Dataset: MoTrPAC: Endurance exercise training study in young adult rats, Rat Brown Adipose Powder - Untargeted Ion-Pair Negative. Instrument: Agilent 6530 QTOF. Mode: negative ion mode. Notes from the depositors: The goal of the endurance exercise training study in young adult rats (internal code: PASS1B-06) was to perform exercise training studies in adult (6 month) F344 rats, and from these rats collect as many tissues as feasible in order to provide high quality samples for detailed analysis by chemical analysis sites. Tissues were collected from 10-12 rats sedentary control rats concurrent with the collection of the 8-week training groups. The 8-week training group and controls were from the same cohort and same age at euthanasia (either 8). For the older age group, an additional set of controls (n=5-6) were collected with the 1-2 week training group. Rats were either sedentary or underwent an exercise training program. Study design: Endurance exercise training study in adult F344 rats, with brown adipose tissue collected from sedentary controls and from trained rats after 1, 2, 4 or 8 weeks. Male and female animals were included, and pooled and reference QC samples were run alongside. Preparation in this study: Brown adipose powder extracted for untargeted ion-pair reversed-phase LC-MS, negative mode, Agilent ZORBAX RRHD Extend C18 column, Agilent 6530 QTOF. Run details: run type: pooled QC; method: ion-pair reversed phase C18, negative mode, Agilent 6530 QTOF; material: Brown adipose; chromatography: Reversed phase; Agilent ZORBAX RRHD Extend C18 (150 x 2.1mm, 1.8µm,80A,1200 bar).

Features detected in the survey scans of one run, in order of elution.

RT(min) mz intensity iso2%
2.03 662.987 2.7e3 -
2.03 550.891 2.7e3 -
2.03 578.939 2.3e3 -
2.03 814.934 2.3e3 -
2.03 428.934 2.2e3 -
2.03 346.297 2.1e3 -
2.03 563.978 2.1e3 -
2.03 245.035 2.0e3 -
2.04 545.016 7.2e3 -
2.04 400.980 6.1e3 -
2.04 422.998 5.6e3 -
2.04 364.001 5.4e3 -
2.04 510.936 5.0e3 -
2.04 318.976 4.9e3 -
2.04 580.985 4.4e3 -
2.04 219.978 3.7e3 -
2.04 374.928 3.5e3 -
2.04 334.975 3.4e3 -
2.04 639.969 3.1e3 -
2.04 490.961 3.0e3 -
2.04 252.969 2.9e3 -
2.04 321.019 2.9e3 -
2.04 587.003 2.8e3 -
2.04 674.942 2.8e3 -
2.04 469.031 2.8e3 -
2.04 594.940 2.7e3 -
2.04 659.949 2.6e3 -
2.04 270.943 2.5e3 -
2.04 440.967 2.5e3 -
2.04 738.950 2.4e3 -
2.04 314.874 2.4e3 -
2.04 483.980 2.3e3 -
2.04 554.875 2.3e3 -
2.04 596.953 2.2e3 -
2.04 610.910 2.0e3 -
2.04 368.154 2.0e3 -
2.06 638.974 7.7e3 51
2.06 387.028 6.3e3 -
2.06 482.983 6.2e3 -
2.06 394.962 5.0e3 -
2.06 281.997 4.4e3 -
2.06 296.901 4.3e3 -
2.06 592.938 4.3e3 -
2.06 492.953 4.2e3 -
2.06 656.953 4.2e3 -
2.06 250.973 3.6e3 -
2.06 703.003 3.5e3 -
2.06 614.984 3.0e3 -
2.06 680.961 2.8e3 -
2.06 338.962 2.7e3 -
2.06 381.973 2.7e3 -
2.06 220.008 2.6e3 -
2.06 732.934 2.6e3 -
2.06 632.894 2.5e3 -
2.06 696.924 2.4e3 -
2.06 232.998 2.3e3 -
2.06 512.931 2.3e3 -
2.06 532.989 2.1e3 -
2.06 315.000 2.1e3 -
2.06 234.866 2.1e3 -
2.06 603.989 2.0e3 -
2.08 135.032 6.9e3 -
2.08 516.954 5.6e3 41
2.08 720.976 4.2e3 -
2.08 627.018 3.4e3 -
2.08 532.924 3.4e3 -
2.08 632.956 3.3e3 -
2.08 352.948 3.1e3 -
2.08 796.962 3.1e3 -
2.08 616.926 2.9e3 -
2.08 300.009 2.7e3 -
2.08 293.021 2.7e3 -
2.08 463.975 2.6e3 -
2.08 116.972 2.6e3 -
2.08 650.931 2.3e3 -
2.08 802.978 2.3e3 -
2.08 660.941 2.2e3 -
2.08 634.955 2.2e3 -
2.08 472.878 2.1e3 -
2.08 536.907 2.1e3 -
2.08 539.958 2.0e3 -
2.08 514.944 2.0e3 -
2.09 210.923 3.4e3 -
2.09 528.007 3.3e3 -
2.09 578.948 2.9e3 -
2.09 396.877 2.8e3 -
2.09 465.984 2.2e3 -
2.09 460.912 2.2e3 -
2.09 383.010 2.2e3 -
2.09 554.975 2.1e3 -
2.09 175.963 2.1e3 -
2.13 378.010 3.9e3 -
2.13 460.013 3.3e3 -
2.13 502.061 2.3e3 -
2.13 366.057 2.0e3 -
2.14 356.029 5.7e3 -
2.14 442.041 4.5e3 -
2.14 438.032 3.8e3 -
2.14 524.042 2.8e3 -
2.14 344.073 2.6e3 -
2.14 326.989 2.2e3 -
2.16 420.059 7.8e3 -
2.16 202.048 2.8e3 -
2.16 265.043 2.6e3 -
2.16 380.004 2.1e3 -
2.16 358.029 2.0e3 -
2.16 533.084 2.0e3 -
2.18 491.132 5.5e3 -
2.18 327.062 4.3e3 -
2.18 405.105 3.0e3 -
2.18 347.086 2.7e3 -
2.18 284.051 2.7e3 -
2.18 421.166 2.3e3 -
2.18 296.007 2.2e3 -
2.18 369.160 2.1e3 -
2.18 453.998 2.0e3 -
2.19 360.130 8.4e3 -
2.19 189.097 7.9e3 -
2.19 415.148 6.6e3 -
2.19 383.129 6.2e3 -
2.19 179.056 5.3e3 -
2.19 497.152 4.6e3 -
2.19 208.985 4.4e3 -
2.19 427.102 3.1e3 -
2.19 562.206 2.9e3 -
2.19 433.123 2.7e3 -
2.19 473.061 2.7e3 -
2.19 236.002 2.5e3 -
2.19 283.105 2.4e3 -
2.19 417.060 2.3e3 -
2.19 594.229 2.3e3 -
2.21 310.151 8.6e3 -
2.21 283.164 8.0e3 -
2.21 289.184 7.8e3 -
2.21 409.129 6.5e3 -
2.21 339.163 4.8e3 -
2.21 486.222 4.5e3 -
2.21 316.171 4.2e3 -
2.21 568.225 3.4e3 -
2.21 480.203 3.2e3 -
2.21 519.132 3.1e3 -
2.21 392.151 3.0e3 -
2.21 449.085 2.9e3 -
2.21 492.241 2.6e3 -
2.21 342.174 2.5e3 -
2.21 531.086 2.5e3 -
2.21 629.151 2.3e3 -
2.21 612.191 2.3e3 -
2.21 354.085 2.2e3 -
2.21 513.114 2.1e3 -
2.21 505.085 2.1e3 -
2.23 436.243 2.8e3 -
2.23 467.049 2.6e3 -
2.23 509.105 2.4e3 -
2.23 517.034 2.2e3 -
2.23 451.079 2.1e3 -
2.23 442.261 2.0e3 -
2.23 380.090 2.0e3 -
2.24 304.102 3.0e3 -
2.24 429.101 2.6e3 -
2.24 461.120 2.2e3 -
2.24 553.061 2.1e3 -
2.24 398.061 2.0e3 -
2.26 368.925 2.2e3 -
2.26 436.075 2.1e3 -
2.28 217.854 3.4e3 -
2.28 300.012 2.4e3 -
2.29 416.979 2.8e3 -
2.29 557.975 2.6e3 -
2.29 340.994 2.5e3 -
2.29 692.073 2.4e3 -
2.29 528.006 2.3e3 -
2.29 378.904 2.3e3 -
2.29 429.951 2.2e3 -
2.29 720.975 2.1e3 -
2.31 539.002 5.5e3 -
2.31 143.992 5.1e3 -
2.31 545.018 4.4e3 -
2.31 492.949 3.4e3 -
2.31 387.027 3.3e3 -
2.31 296.900 2.8e3 -
2.31 716.066 2.3e3 -
2.31 792.051 2.2e3 -
2.31 396.877 2.0e3 -
2.31 652.055 2.0e3 -
2.33 546.041 5.5e3 -
2.33 435.076 2.2e3 -
2.33 531.983 2.1e3 -
2.33 670.031 2.1e3 -
2.34 534.086 6.3e3 -
2.34 552.060 6.3e3 -
2.34 446.066 4.5e3 -
2.34 628.045 4.5e3 65
2.34 634.064 3.2e3 -
2.34 564.017 2.3e3 -
2.34 631.149 2.2e3 -
2.36 118.929 4.8e3 -
2.36 705.136 3.4e3 -
2.36 478.143 3.3e3 -
2.36 300.116 3.2e3 -
2.36 512.167 2.7e3 -
2.36 549.049 2.4e3 -
2.36 646.026 2.3e3 -
2.36 385.947 2.3e3 -
2.36 670.215 2.0e3 -
2.37 470.056 8.9e3 -
2.37 600.250 6.9e3 -
2.37 453.193 6.2e3 -
2.37 623.134 6.2e3 47
2.37 612.202 5.1e3 -
2.37 131.916 5.0e3 -
2.37 110.025 4.6e3 -
2.37 611.179 4.4e3 -
2.37 308.047 4.4e3 -
2.37 505.086 4.4e3 -
2.37 617.113 4.3e3 -
2.37 402.160 3.9e3 -
2.37 312.070 3.8e3 -
2.37 700.226 3.4e3 -
2.37 283.105 3.4e3 -
2.37 517.038 3.0e3 -
2.37 776.210 3.0e3 -
2.37 535.197 2.9e3 -
2.37 610.083 2.9e3 -
2.37 599.142 2.9e3 -
2.37 607.290 2.8e3 -
2.37 532.197 2.5e3 -
2.37 688.186 2.4e3 -
2.37 353.073 2.4e3 -
2.37 681.145 2.2e3 -
2.37 560.147 2.2e3 -
2.37 696.206 2.2e3 -
2.37 382.118 2.2e3 -
2.37 119.947 2.2e3 -
2.37 620.220 2.1e3 -
2.39 523.158 9.1e3 -
2.39 541.129 8.2e3 48
2.39 512.227 8.1e3 -
2.39 377.123 7.9e3 -
2.39 277.085 7.2e3 -
2.39 465.146 7.0e3 -
2.39 524.266 6.9e3 -
2.39 594.231 6.4e3 -
2.39 423.084 6.3e3 -
2.39 536.219 5.7e3 -
2.39 448.193 5.6e3 -
2.39 589.321 5.5e3 -
2.39 595.339 5.4e3 -
2.39 547.149 5.3e3 -
2.39 246.029 5.1e3 -
2.39 671.325 5.1e3 -
2.39 295.205 4.8e3 -
2.39 454.217 4.8e3 -
2.39 316.172 4.6e3 -
2.39 694.206 4.6e3 -
2.39 676.234 3.8e3 -
2.39 576.162 3.8e3 -
2.39 523.057 3.6e3 -
2.39 682.255 3.6e3 -
2.39 583.301 3.5e3 -
2.39 606.270 3.4e3 -
2.39 279.040 3.3e3 -
2.39 629.153 3.3e3 -
2.39 467.143 3.2e3 -
2.39 362.001 3.2e3 -
2.39 689.296 2.9e3 -
2.39 430.080 2.9e3 -
2.39 614.200 2.9e3 -
2.39 379.121 2.8e3 -
2.39 542.240 2.8e3 -
2.39 352.011 2.8e3 -
2.39 561.170 2.8e3 -
2.39 429.104 2.8e3 -
2.39 747.306 2.8e3 -
2.39 538.216 2.7e3 -
2.39 435.037 2.6e3 -
2.39 549.216 2.6e3 -
2.39 588.113 2.5e3 -
2.39 770.188 2.4e3 -
2.39 565.147 2.4e3 -
2.39 765.279 2.4e3 -
2.39 558.079 2.3e3 -
2.39 512.081 2.3e3 -
2.39 753.327 2.3e3 -
2.39 441.055 2.3e3 -
2.39 506.145 2.1e3 -
2.39 567.191 2.1e3 -
2.39 624.242 2.1e3 -
2.39 119.036 2.1e3 -
2.39 617.201 2.0e3 -
2.39 530.286 2.0e3 -
2.41 396.140 9.4e3 -
2.41 529.176 8.6e3 -
2.41 459.126 8.5e3 42
2.41 371.189 8.3e3 -
2.41 215.066 7.2e3 -
2.41 383.145 6.0e3 54
2.41 270.006 5.5e3 -
2.41 530.198 5.5e3 -
2.41 605.161 5.5e3 -
2.41 618.222 5.3e3 -
2.41 417.066 5.2e3 -
2.41 517.138 4.5e3 -
2.41 394.073 4.5e3 -
2.41 472.054 4.0e3 -
2.41 699.117 3.6e3 -
2.41 430.163 3.6e3 -
2.41 345.992 3.6e3 -
2.41 303.944 3.4e3 -
2.41 448.282 3.2e3 -
2.41 499.070 3.1e3 -
2.41 677.344 3.1e3 -
2.41 665.304 2.9e3 -
2.41 221.086 2.8e3 -
2.41 549.147 2.8e3 -
2.41 276.027 2.8e3 -
2.41 303.048 2.8e3 -
2.41 466.038 2.8e3 -
2.41 683.272 2.7e3 -
2.41 201.907 2.6e3 -
2.41 771.300 2.4e3 -
2.41 782.227 2.3e3 -
2.41 559.118 2.1e3 -
2.41 435.072 2.1e3 -
2.41 453.046 2.0e3 -
2.42 100.934 6.7e3 -
2.42 464.037 4.8e3 -
2.42 111.021 4.3e3 -
2.42 476.076 3.4e3 -
2.42 613.203 2.5e3 -
2.42 418.079 2.2e3 -
2.42 687.163 2.2e3 -
2.42 436.083 2.0e3 -
2.42 659.101 2.0e3 -
2.42 514.078 2.0e3 -
2.44 114.935 7.3e3 -
2.44 115.921 6.4e3 -
2.44 458.103 6.1e3 -
2.44 368.077 6.0e3 -
2.44 528.069 4.0e3 -
2.44 554.057 3.9e3 -
2.44 540.106 3.4e3 -
2.44 548.038 2.9e3 -
2.44 554.128 2.8e3 -
2.44 517.072 2.7e3 -
2.44 576.092 2.4e3 -
2.44 728.027 2.1e3 -
2.44 412.067 2.1e3 -
2.44 471.059 2.0e3 -
2.46 487.132 4.6e3 -
2.46 494.074 3.0e3 -
2.46 506.023 3.0e3 -
2.46 710.047 2.5e3 -
2.46 588.026 2.4e3 -
2.46 472.127 2.3e3 -
2.46 488.052 2.3e3 -
2.46 449.978 2.3e3 -
2.46 200.057 2.2e3 -
2.46 467.952 2.1e3 -
2.47 401.052 6.1e3 -
2.47 441.007 4.6e3 -
2.47 616.091 3.3e3 -
2.47 131.945 3.2e3 -
2.47 347.047 3.0e3 -
2.47 382.981 2.6e3 -
2.47 582.001 2.3e3 -
2.47 531.980 2.2e3 -
2.47 455.996 2.2e3 -
2.47 652.056 2.1e3 -
2.47 692.070 2.1e3 -
2.49 423.033 4.5e3 -
2.49 505.032 3.4e3 -
2.49 407.069 2.8e3 -
2.49 458.930 2.4e3 -
2.49 523.005 2.4e3 -
2.49 416.018 2.2e3 -
2.51 483.054 2.4e3 -
2.51 540.963 2.1e3 -
2.52 476.964 5.6e3 -
2.52 235.979 3.2e3 -
2.52 173.013 2.7e3 -
2.52 614.982 2.7e3 -
2.52 481.986 2.6e3 -
2.52 472.965 2.1e3 -
2.54 621.000 4.8e3 -
2.54 545.014 4.1e3 -
2.54 429.949 3.9e3 -
2.54 374.928 2.7e3 -
2.54 450.926 2.4e3 -
2.56 511.952 3.9e3 -
2.56 518.952 3.1e3 -
2.56 281.997 2.7e3 -
2.56 652.921 2.6e3 -
2.56 662.987 2.5e3 -
2.56 370.924 2.4e3 -
2.56 796.960 2.2e3 -
2.56 431.944 2.1e3 -
2.56 622.977 2.1e3 -
2.57 456.995 8.7e3 -
2.57 267.936 4.6e3 -
